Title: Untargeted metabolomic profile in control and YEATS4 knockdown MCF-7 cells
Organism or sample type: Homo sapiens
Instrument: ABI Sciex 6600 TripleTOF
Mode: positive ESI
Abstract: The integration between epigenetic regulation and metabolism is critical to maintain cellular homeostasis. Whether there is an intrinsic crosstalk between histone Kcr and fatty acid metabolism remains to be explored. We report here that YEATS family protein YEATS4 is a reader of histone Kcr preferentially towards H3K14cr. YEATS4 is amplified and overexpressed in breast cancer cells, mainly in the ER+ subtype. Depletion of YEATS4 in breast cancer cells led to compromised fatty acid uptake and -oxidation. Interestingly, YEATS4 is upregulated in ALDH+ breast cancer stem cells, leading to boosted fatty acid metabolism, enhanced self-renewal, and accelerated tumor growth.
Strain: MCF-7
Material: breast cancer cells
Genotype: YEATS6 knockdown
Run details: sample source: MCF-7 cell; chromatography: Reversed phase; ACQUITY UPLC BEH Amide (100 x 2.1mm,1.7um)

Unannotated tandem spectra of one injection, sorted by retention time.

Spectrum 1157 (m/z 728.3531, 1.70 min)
++++, 50-100% | 184.0799

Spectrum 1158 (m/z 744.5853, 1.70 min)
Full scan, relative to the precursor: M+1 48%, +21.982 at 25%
++++, 50-100% | 184.0799 / 744.5893
++, 4-15% | 603.5646

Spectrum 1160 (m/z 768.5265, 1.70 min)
++++, 50-100% | 184.0818 / 756.5867
+++, 15-50% | 627.5526

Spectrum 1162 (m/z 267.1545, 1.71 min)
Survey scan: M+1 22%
++++, 50-100% | 122.0780
+++, 15-50% | 81.0480 / 98.9891 / 123.0832 / 209.1430
++, 4-15% | 59.0514 / 101.0609 / 107.0629 / 124.0925 / 139.1023 / 167.0919 / 237.1515 / 239.1598 / 267.1561

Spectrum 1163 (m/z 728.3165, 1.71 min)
++++, 50-100% | 184.0799

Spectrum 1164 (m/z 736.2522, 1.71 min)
++++, 50-100% | 595.4952
+++, 15-50% | 184.0799 / 728.5585
++, 4-15% | 185.0824 / 186.0875 / 311.2724

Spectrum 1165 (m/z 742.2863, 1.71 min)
++++, 50-100% | 184.0799 / 601.5430
+++, 15-50% | 595.5055
++, 4-15% | 600.5369 / 683.4258
+, 0-4% | 736.5998

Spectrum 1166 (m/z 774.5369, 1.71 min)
++++, 50-100% | 184.0799
++, 4-15% | 185.0843
+, 0-4% | 186.0836

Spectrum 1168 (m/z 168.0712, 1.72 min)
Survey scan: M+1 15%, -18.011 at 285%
++++, 50-100% | 94.0671 / 122.0640 / 150.0590
+++, 15-50% | 67.0555 / 106.0691
++, 4-15% | 53.0407 / 65.0397 / 77.0412 / 79.0563
+, 0-4% | 93.0598

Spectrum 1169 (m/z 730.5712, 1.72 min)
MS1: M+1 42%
++++, 50-100% | 184.0799 / 730.5704

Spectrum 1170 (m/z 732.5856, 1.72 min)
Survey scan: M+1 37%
++++, 50-100% | 184.0799 / 732.5850

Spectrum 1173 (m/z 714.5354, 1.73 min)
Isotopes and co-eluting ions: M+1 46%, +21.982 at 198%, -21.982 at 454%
++++, 50-100% | 573.5154
+++, 15-50% | 184.0796
++, 4-15% | 655.4529

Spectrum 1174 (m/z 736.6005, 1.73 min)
++++, 50-100% | 595.4976
+++, 15-50% | 184.0758 / 736.5947
++, 4-15% | 185.0839 / 186.0833 / 311.2644

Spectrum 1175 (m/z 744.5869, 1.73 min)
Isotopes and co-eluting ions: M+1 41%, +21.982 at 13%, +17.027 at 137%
++++, 50-100% | 184.0796 / 744.5880
++, 4-15% | 603.5566

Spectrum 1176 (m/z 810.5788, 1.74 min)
++++, 50-100% | 184.0796 / 744.5880
++, 4-15% | 185.0859 / 603.5601
+, 0-4% | 730.5615

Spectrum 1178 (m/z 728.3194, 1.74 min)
++++, 50-100% | 184.0796

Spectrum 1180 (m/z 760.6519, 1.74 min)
++++, 50-100% | 184.0796
+++, 15-50% | 758.5968
++, 4-15% | 185.0820

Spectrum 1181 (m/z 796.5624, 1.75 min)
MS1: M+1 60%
++++, 50-100% | 760.6187
+++, 15-50% | 184.0815
++, 4-15% | 796.5603
+, 0-4% | 185.0820

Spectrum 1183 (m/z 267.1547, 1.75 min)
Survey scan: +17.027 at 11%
++++, 50-100% | 122.0764
+++, 15-50% | 81.0454 / 123.0831 / 209.1509
++, 4-15% | 59.0892 / 98.9876 / 110.9376 / 118.0878 / 124.0939 / 137.0528 / 139.1038 / 192.1168 / 237.1405 / 239.1618

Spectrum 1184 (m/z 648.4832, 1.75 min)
++++, 50-100% | 184.0798
+++, 15-50% | 209.1448 / 237.1405
++, 4-15% | 122.0779 / 195.1303 / 206.0004 / 222.7572 / 337.2805 / 355.7697 / 357.9334 / 392.8091 / 442.8463 / 475.8563 / 507.4344

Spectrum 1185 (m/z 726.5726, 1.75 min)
++++, 50-100% | 184.0798 / 543.4713 / 667.4497
+++, 15-50% | 585.5023
++, 4-15% | 71.0775 / 86.1004 / 146.9863 / 521.4755 / 724.2588
+, 0-4% | 109.0980 / 119.0964 / 133.9479 / 134.1431 / 185.2141

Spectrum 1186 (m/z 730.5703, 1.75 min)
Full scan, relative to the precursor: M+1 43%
++++, 50-100% | 184.0798 / 730.5698

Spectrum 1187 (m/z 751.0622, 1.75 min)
++++, 50-100% | 730.5698
+++, 15-50% | 184.0817

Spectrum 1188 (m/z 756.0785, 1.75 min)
++++, 50-100% | 184.0798

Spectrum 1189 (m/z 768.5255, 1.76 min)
++++, 50-100% | 184.0817 / 756.5938
+++, 15-50% | 627.5662
++, 4-15% | 709.4525
+, 0-4% | 86.0978

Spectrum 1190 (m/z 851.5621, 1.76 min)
++++, 50-100% | 768.5819
+++, 15-50% | 184.0817 / 627.5591 / 709.4562 / 833.5920
++, 4-15% | 186.9664 / 191.0994 / 200.8072 / 341.3215 / 585.5125 / 626.5562 / 775.6227 / 819.5153 / 834.5661

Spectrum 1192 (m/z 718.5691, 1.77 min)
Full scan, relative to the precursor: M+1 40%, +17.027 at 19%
++++, 50-100% | 184.0798 / 718.5703

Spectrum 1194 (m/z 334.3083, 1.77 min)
++++, 50-100% | 242.2603 / 334.3063
+++, 15-50% | 272.2706 / 286.3002 / 316.2886
++, 4-15% | 45.0336 / 48.0680 / 48.9086 / 63.9337 / 71.0882 / 88.0808 / 104.0782 / 162.1245 / 214.2363

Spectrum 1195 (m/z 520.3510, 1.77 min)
++++, 50-100% | 89.0609 / 133.0889 / 177.1206
+++, 15-50% | 503.3275
++, 4-15% | 77.0955 / 87.0432 / 99.0450 / 124.0549 / 131.0780 / 160.0501 / 164.8956 / 221.1535 / 265.1727 / 459.3102

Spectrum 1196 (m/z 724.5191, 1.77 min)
++++, 50-100% | 184.0742 / 583.4980 / 724.5240
+++, 15-50% | 665.4474
++, 4-15% | 112.8793 / 120.1324 / 124.9880 / 146.9881 / 185.0842 / 361.2756 / 522.4808 / 534.8404 / 541.4520 / 574.9947

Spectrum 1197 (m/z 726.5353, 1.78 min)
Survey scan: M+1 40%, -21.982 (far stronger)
++++, 50-100% | 726.5341
+++, 15-50% | 184.0799 / 667.4538
++, 4-15% | 543.4618
+, 0-4% | 86.1004 / 146.9846 / 521.4726 / 585.5162

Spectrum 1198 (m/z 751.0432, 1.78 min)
++++, 50-100% | 726.5341
+++, 15-50% | 184.0799 / 667.4538
++, 4-15% | 279.0089 / 476.3441 / 477.3323 / 518.6138 / 543.4781 / 567.4574 / 585.5230 / 609.5037 / 609.9271 / 610.5103 / 622.9279

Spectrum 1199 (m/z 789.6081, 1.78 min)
++++, 50-100% | 184.0799
+++, 15-50% | 757.5919
++, 4-15% | 86.1004 / 185.0881 / 186.0874 / 648.5317 / 771.5580 / 772.5695
+, 0-4% | 56.0315 / 78.9226 / 477.3446 / 495.3571 / 504.3748 / 575.1228

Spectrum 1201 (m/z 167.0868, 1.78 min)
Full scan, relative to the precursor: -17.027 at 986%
++++, 50-100% | 94.0657 / 122.0656 / 150.0607
+++, 15-50% | 67.0566 / 80.0515 / 121.0785 / 149.0758
++, 4-15% | 41.0398 / 53.0397 / 68.0512 / 77.0412 / 95.0538 / 108.0481 / 109.0335

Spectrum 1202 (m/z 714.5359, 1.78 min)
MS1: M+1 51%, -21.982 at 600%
++++, 50-100% | 573.5095
+++, 15-50% | 714.5342
++, 4-15% | 184.0818 / 655.4575

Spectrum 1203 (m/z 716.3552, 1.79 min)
++++, 50-100% | 575.5306
+++, 15-50% | 184.0799

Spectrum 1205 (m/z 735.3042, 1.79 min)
++++, 50-100% | 184.0799
+++, 15-50% | 185.0823 / 186.0855
+, 0-4% | 86.0991 / 728.5546

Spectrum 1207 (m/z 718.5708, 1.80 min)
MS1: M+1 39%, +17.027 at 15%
++++, 50-100% | 184.0816 / 718.5738

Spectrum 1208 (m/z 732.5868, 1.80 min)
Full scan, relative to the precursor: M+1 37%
++++, 50-100% | 184.0816 / 732.5879

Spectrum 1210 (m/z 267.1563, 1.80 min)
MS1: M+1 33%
++++, 50-100% | 81.0479 / 122.0779
+++, 15-50% | 98.9890 / 123.0815 / 124.0907 / 167.0990 / 209.1468 / 237.1469 / 239.1617 / 267.1580
++, 4-15% | 57.0353 / 79.9119 / 86.1134 / 93.0556

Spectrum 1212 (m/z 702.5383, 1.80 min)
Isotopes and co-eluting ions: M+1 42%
++++, 50-100% | 184.0816
+++, 15-50% | 702.5403
++, 4-15% | 561.5134

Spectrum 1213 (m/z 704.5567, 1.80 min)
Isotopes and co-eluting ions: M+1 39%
++++, 50-100% | 184.0797 / 704.5532

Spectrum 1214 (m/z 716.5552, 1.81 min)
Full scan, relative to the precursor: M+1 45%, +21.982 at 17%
++++, 50-100% | 184.0797 / 704.5569
+++, 15-50% | 575.5300
++, 4-15% | 716.5634

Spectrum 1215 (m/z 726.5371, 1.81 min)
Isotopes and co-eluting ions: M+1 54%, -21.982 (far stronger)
++++, 50-100% | 726.5371
+++, 15-50% | 184.0778 / 575.5334
++, 4-15% | 146.9845 / 543.4579 / 667.4530 / 716.5634
+, 0-4% | 86.0977 / 521.4816 / 585.5190

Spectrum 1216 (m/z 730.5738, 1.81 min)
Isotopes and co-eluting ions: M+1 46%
++++, 50-100% | 184.0816 / 730.5695

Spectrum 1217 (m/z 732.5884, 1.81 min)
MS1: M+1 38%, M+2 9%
++++, 50-100% | 184.0816 / 732.5841

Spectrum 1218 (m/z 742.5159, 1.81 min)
++++, 50-100% | 732.5879
+++, 15-50% | 184.0816
+, 0-4% | 601.5388

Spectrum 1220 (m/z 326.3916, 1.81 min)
++++, 50-100% | 326.3899
+++, 15-50% | 98.9889
++, 4-15% | 59.0470 / 80.9757 / 102.9584 / 153.0726 / 186.2328 / 198.0859 / 200.1941 / 201.0420 / 205.8126 / 207.7547 / 209.1588 / 213.9151

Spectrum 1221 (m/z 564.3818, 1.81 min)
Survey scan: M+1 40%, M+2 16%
++++, 50-100% | 89.0620 / 133.0919 / 177.1146
+++, 15-50% | 221.1447 / 326.3924 / 547.3730
++, 4-15% | 131.0617 / 173.1883 / 218.0417 / 254.1599 / 265.1791 / 353.2264 / 372.9474 / 385.3047

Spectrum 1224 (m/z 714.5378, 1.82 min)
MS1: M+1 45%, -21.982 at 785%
++++, 50-100% | 573.5084
+++, 15-50% | 184.0795 / 714.5440
++, 4-15% | 531.4581 / 549.5057 / 655.4634 / 690.5335

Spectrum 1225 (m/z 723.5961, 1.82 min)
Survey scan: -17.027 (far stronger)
++++, 50-100% | 573.5117 / 723.5999
+++, 15-50% | 184.0776 / 185.0820 / 186.0852 / 714.5328
++, 4-15% | 40.9075 / 89.0594 / 188.9604 / 222.9772 / 230.1012 / 256.0117 / 277.2809 / 655.5030

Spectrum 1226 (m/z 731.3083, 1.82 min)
++++, 50-100% | 184.0815
++, 4-15% | 185.0820

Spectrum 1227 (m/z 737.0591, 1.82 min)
++++, 50-100% | 731.5720
+++, 15-50% | 184.0795
++, 4-15% | 185.0800

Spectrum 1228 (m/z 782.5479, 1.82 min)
++++, 50-100% | 184.0795
++, 4-15% | 723.5167
+, 0-4% | 262.0621 / 641.5382

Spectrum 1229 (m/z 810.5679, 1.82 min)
++++, 50-100% | 184.0776 / 782.6003
+++, 15-50% | 262.0598 / 730.5764
++, 4-15% | 86.1003 / 185.0820 / 186.0909 / 723.5054

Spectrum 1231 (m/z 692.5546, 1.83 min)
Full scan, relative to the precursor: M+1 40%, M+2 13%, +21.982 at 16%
++++, 50-100% | 184.0795
+++, 15-50% | 692.5551

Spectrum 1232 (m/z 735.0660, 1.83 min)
++++, 50-100% | 184.0795
+++, 15-50% | 185.0839
++, 4-15% | 186.0833
+, 0-4% | 86.0990

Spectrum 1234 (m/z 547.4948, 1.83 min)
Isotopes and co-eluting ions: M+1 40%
++++, 50-100% | 547.4911
+++, 15-50% | 69.0727 / 71.0892 / 81.0680 / 121.0999 / 123.1281 / 135.1180 / 237.2331 / 256.9704 / 303.9168 / 310.8007 / 323.8127 / 329.0407 / 343.0940

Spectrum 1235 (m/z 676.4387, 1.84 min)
++++, 50-100% | 184.0776
+, 0-4% | 86.0976

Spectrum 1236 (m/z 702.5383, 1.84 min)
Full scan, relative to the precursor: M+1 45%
++++, 50-100% | 184.0795 / 702.5356
+, 0-4% | 561.5093

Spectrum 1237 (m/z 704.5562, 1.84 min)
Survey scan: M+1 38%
++++, 50-100% | 184.0814 / 704.5560

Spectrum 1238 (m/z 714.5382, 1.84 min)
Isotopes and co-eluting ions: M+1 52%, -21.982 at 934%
++++, 50-100% | 184.0814 / 704.5522
++, 4-15% | 573.5182

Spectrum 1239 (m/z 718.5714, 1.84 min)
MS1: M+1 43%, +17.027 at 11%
++++, 50-100% | 184.0814 / 718.5690

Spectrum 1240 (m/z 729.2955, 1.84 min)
++++, 50-100% | 184.0795 / 718.5690
++, 4-15% | 185.0819

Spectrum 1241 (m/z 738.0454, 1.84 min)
++++, 50-100% | 597.5085
+++, 15-50% | 184.0757 / 729.5660 / 738.0403
++, 4-15% | 185.0800 / 311.2766 / 476.3338 / 596.5058 / 679.4473 / 695.4908

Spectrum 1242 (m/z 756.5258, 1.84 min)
++++, 50-100% | 184.0795

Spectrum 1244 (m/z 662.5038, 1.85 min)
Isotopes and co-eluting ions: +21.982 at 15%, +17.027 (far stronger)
++++, 50-100% | 521.4778
+++, 15-50% | 184.0833
++, 4-15% | 173.1198 / 195.9259 / 203.9397 / 211.2166 / 233.1768 / 235.7786 / 266.8844 / 284.8295 / 292.0951 / 306.0865 / 506.8511 / 662.4981

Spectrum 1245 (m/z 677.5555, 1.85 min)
++++, 50-100% | 184.0795
++, 4-15% | 185.0876 / 536.5012
+, 0-4% | 521.4713

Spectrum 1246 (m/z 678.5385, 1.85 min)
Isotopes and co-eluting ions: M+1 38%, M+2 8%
++++, 50-100% | 184.0814
+++, 15-50% | 678.5391

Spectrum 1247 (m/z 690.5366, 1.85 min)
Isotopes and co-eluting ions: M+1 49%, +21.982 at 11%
++++, 50-100% | 184.0795
+++, 15-50% | 549.5088 / 678.5391 / 690.5332

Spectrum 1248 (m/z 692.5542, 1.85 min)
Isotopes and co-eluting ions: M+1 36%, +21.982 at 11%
++++, 50-100% | 184.0795
+++, 15-50% | 692.5548

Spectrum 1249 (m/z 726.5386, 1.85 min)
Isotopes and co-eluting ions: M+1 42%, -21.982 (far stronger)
++++, 50-100% | 726.5362
+++, 15-50% | 184.0795 / 667.4558 / 692.5548
++, 4-15% | 146.9877 / 543.4572
+, 0-4% | 86.0989 / 521.4810 / 551.5301 / 585.5046 / 724.2991

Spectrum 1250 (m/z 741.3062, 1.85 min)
++++, 50-100% | 726.5324
+++, 15-50% | 600.5388 / 667.4594 / 682.4838
++, 4-15% | 146.9860 / 543.4670 / 599.5233
+, 0-4% | 184.0814 / 558.4796 / 681.4893

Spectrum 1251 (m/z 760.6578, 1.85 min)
++++, 50-100% | 184.0795
++, 4-15% | 185.0819

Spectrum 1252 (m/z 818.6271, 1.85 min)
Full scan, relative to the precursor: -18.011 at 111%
++++, 50-100% | 760.6180
+++, 15-50% | 184.0795
++, 4-15% | 818.6169

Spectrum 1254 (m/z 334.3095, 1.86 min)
++++, 50-100% | 242.2598 / 286.2924 / 316.3004
+++, 15-50% | 58.0673 / 86.0650 / 88.0819 / 104.0779 / 132.1031 / 166.1210 / 216.8211 / 232.0815 / 254.2584 / 272.2630 / 286.8516

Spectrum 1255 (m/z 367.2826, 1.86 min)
++++, 50-100% | 176.1470 / 334.3133
+++, 15-50% | 74.9534 / 107.0379 / 143.1740 / 183.9251 / 190.0921 / 242.2576 / 244.1512 / 250.1096 / 255.1937 / 256.0521 / 257.8137 / 300.2115

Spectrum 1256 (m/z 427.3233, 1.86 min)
++++, 50-100% | 272.3001
+++, 15-50% | 54.0123 / 103.0853 / 142.9370 / 178.0153 / 258.0687 / 263.1210 / 263.3034 / 265.9027 / 268.7727 / 329.8264 / 331.2931 / 408.1013 / 420.7464

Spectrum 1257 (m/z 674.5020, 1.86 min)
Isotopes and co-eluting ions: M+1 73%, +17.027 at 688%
++++, 50-100% | 184.0795
+++, 15-50% | 533.4945
++, 4-15% | 51.9359 / 86.0963 / 164.8970 / 252.9939 / 307.0585 / 422.3969 / 427.2372 / 528.1681 / 540.2219 / 548.8041 / 573.6193 / 582.3328

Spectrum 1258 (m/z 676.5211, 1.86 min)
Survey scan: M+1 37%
++++, 50-100% | 184.0795
+++, 15-50% | 676.5199

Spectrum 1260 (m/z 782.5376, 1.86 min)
++++, 50-100% | 184.0795
+++, 15-50% | 547.4978
++, 4-15% | 262.0552
+, 0-4% | 641.5416 / 723.5128

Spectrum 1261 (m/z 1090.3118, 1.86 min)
++++, 50-100% | 782.5961
+++, 15-50% | 184.0776 / 1090.3158
++, 4-15% | 780.1487 / 788.1810 / 852.0359

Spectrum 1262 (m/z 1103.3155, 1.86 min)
++++, 50-100% | 998.9604 / 1089.7776 / 1090.3575 / 1090.8031
+++, 15-50% | 186.1177 / 218.1745 / 224.8509 / 230.0990 / 245.7503 / 257.2408 / 306.3275 / 324.9265 / 334.3801 / 351.2428

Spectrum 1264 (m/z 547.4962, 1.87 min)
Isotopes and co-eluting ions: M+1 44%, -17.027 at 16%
++++, 50-100% | 547.4945
+++, 15-50% | 237.2310
++, 4-15% | 69.0716 / 81.0731 / 83.0886 / 95.0892 / 109.1052 / 121.1030 / 123.1203 / 125.1370 / 135.1229 / 167.1478 / 219.2178
+, 0-4% | 57.0703

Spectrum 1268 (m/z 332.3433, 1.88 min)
++++, 50-100% | 91.0573 / 240.2779 / 332.3431
+++, 15-50% | 58.0663
++, 4-15% | 57.0714 / 65.0407 / 86.0638 / 97.9152 / 98.9876 / 119.0917 / 122.0872 / 129.0600 / 206.0608

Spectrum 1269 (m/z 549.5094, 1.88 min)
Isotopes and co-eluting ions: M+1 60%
++++, 50-100% | 549.5095
++, 4-15% | 67.0543 / 71.0869 / 81.0719 / 83.0861 / 85.1056 / 97.1048 / 107.0889 / 109.1053 / 111.1168 / 237.2399 / 239.2443 / 240.2736 / 266.9398

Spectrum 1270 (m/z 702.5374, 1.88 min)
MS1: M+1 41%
++++, 50-100% | 184.0797 / 702.5365

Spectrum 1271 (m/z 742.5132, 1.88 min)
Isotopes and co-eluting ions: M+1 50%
++++, 50-100% | 184.0778 / 601.5422 / 702.5328 / 742.5151
+++, 15-50% | 683.4360
++, 4-15% | 86.0977 / 162.9611
+, 0-4% | 559.4871 / 561.5100 / 726.5447

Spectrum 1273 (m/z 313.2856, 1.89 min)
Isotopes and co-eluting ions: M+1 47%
++++, 50-100% | 136.0657
+++, 15-50% | 57.0735 / 71.0869 / 81.0719 / 85.1043 / 91.0600 / 95.0865 / 97.1020
++, 4-15% | 41.0416 / 43.0564 / 55.0574 / 69.0728 / 83.0887 / 250.0987

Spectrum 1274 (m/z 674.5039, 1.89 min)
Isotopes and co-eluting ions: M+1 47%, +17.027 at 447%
++++, 50-100% | 184.0797
+++, 15-50% | 674.5007
++, 4-15% | 533.4789

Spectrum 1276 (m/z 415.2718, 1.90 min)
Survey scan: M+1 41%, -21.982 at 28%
++++, 50-100% | 70.0680 / 169.1051
+++, 15-50% | 74.0014 / 86.1042 / 119.0948 / 134.0893 / 141.1082 / 145.1653 / 162.9700 / 177.1746 / 179.1461 / 247.1802 / 282.2032 / 300.2167
